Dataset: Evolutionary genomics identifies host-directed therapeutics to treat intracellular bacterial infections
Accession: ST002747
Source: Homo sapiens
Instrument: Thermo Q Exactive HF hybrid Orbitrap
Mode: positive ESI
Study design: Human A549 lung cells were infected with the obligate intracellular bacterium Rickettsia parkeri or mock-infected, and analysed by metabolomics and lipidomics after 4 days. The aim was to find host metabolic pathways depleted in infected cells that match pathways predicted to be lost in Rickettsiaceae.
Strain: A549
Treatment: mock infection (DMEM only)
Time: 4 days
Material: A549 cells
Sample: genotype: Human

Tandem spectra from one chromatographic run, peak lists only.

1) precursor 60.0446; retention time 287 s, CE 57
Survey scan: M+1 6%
60.045 100.0; 60.058 16.4;
60.064 51.6; 60.081 8.9

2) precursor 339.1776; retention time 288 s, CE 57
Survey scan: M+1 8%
72.081 14.7; 86.096 92.1;
203.139 100.0

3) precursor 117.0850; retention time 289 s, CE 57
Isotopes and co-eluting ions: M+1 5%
66.000 0.6; 75.063 2.0;
89.090 8.2; 107.101 1.5;
117.085 100.0

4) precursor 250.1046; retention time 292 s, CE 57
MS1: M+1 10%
114.066 100.0

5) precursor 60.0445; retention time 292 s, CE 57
60.045 100.0; 60.058 16.9;
60.064 49.9; 60.081 62.1

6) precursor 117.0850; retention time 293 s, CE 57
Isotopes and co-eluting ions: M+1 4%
75.063 1.5; 89.090 7.8;
107.101 0.8; 117.085 100.0

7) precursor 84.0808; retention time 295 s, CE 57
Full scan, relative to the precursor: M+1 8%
56.050 64.8; 84.081 100.0

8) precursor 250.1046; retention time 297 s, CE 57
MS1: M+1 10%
114.066 100.0

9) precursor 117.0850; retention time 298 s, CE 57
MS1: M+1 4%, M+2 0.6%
57.053 1.1; 75.063 2.4;
89.090 6.9; 117.085 100.0

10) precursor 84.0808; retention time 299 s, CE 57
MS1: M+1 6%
56.050 53.5; 84.081 100.0

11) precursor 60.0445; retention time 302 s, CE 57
60.045 100.0; 60.058 18.2;
60.064 64.4; 60.081 22.7

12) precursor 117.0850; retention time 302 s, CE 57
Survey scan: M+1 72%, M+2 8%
53.549 4.8; 63.867 4.8;
69.356 5.5; 80.553 5.1;
89.090 7.7; 117.085 100.0

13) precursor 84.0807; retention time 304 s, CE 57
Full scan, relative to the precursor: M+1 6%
56.050 36.0; 84.081 100.0

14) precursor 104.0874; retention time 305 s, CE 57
58.065 19.4; 59.073 4.6;
60.081 100.0

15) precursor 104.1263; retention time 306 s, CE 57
58.065 19.5; 59.073 4.0;
60.081 100.0

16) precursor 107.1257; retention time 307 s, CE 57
53.857 1.8; 55.184 1.3;
61.084 8.3; 63.100 31.4;
107.126 100.0

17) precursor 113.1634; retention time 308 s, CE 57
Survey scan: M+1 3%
66.115 5.3; 68.130 2.1;
69.137 34.9; 96.089 1.5;
113.163 100.0

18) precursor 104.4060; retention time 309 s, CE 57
58.065 23.6; 59.073 5.5;
60.081 100.0

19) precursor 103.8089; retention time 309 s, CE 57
58.065 20.4; 59.073 4.9;
60.081 100.0

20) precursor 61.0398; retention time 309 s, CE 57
59.720 2.3; 61.040 100.0;
61.084 5.9

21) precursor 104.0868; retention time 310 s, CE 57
58.065 19.4; 59.073 4.4;
60.081 100.0

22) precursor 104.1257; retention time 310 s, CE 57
58.065 22.1; 59.073 4.8;
60.081 100.0

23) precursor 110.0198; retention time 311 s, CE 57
51.962 21.3; 72.026 23.2;
87.004 100.0

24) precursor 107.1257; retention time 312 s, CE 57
61.084 8.0; 62.092 1.7;
107.126 100.0

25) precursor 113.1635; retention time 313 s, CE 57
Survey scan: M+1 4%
53.955 28.5; 66.972 27.4;
96.089 100.0

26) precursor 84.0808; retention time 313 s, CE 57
56.050 48.3; 84.081 100.0

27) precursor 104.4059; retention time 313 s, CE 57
58.065 20.2; 59.073 4.1;
60.081 100.0

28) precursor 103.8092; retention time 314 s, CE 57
58.065 19.3; 60.081 100.0

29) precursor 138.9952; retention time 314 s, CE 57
56.942 100.0; 59.929 29.7;
72.937 75.0; 113.964 61.9

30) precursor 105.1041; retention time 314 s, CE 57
58.065 12.0; 59.069 21.1;
60.081 69.4; 61.084 100.0

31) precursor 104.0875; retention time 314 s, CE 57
58.065 24.2; 59.073 4.2;
60.081 100.0

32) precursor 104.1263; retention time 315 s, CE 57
58.065 21.1; 59.073 4.7;
60.081 100.0

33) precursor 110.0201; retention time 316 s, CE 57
52.731 20.3; 55.393 19.4;
63.311 18.3; 65.718 20.9;
72.108 21.6; 77.999 23.8;
87.004 100.0; 103.714 19.5

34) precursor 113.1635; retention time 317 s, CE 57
68.058 26.6; 86.105 18.4;
96.089 100.0; 103.974 21.1

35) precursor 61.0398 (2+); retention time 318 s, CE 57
61.040 100.0; 68.742 1.9;
120.245 2.0

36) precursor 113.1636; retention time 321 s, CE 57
91.962 17.0; 95.061 44.8;
96.089 100.0; 104.977 18.9

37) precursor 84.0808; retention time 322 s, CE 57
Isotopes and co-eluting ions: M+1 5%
56.050 64.7; 84.081 100.0

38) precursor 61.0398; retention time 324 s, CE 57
61.040 100.0

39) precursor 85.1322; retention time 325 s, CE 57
66.115 84.8; 68.130 100.0;
85.132 43.5

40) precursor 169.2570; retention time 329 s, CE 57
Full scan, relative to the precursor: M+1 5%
66.115 20.7; 68.130 25.1;
85.132 100.0

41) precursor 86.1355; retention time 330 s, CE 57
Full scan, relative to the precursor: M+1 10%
69.070 100.0; 71.029 41.8

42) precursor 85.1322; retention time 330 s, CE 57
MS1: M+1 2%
66.115 87.2; 68.130 100.0;
85.132 48.9

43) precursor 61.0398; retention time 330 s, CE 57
61.040 100.0

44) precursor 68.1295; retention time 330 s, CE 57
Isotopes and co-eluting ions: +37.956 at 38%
66.115 100.0

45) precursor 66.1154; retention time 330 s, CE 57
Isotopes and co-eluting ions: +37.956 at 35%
62.088 1.8; 66.115 100.0

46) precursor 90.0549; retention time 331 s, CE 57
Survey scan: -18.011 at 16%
72.081 100.0

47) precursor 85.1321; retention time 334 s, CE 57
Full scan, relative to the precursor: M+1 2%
66.115 83.9; 68.130 100.0;
85.132 48.8

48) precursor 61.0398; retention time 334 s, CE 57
56.068 2.2; 61.040 100.0

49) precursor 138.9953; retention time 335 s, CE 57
69.946 86.6; 70.037 84.7;
76.178 91.2; 98.209 88.8;
100.669 92.1; 112.731 93.2;
118.414 100.0; 120.734 94.7

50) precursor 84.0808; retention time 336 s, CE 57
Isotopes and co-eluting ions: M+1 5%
56.050 38.8; 84.081 100.0

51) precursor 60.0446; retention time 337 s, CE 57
52.783 1.6; 60.045 100.0
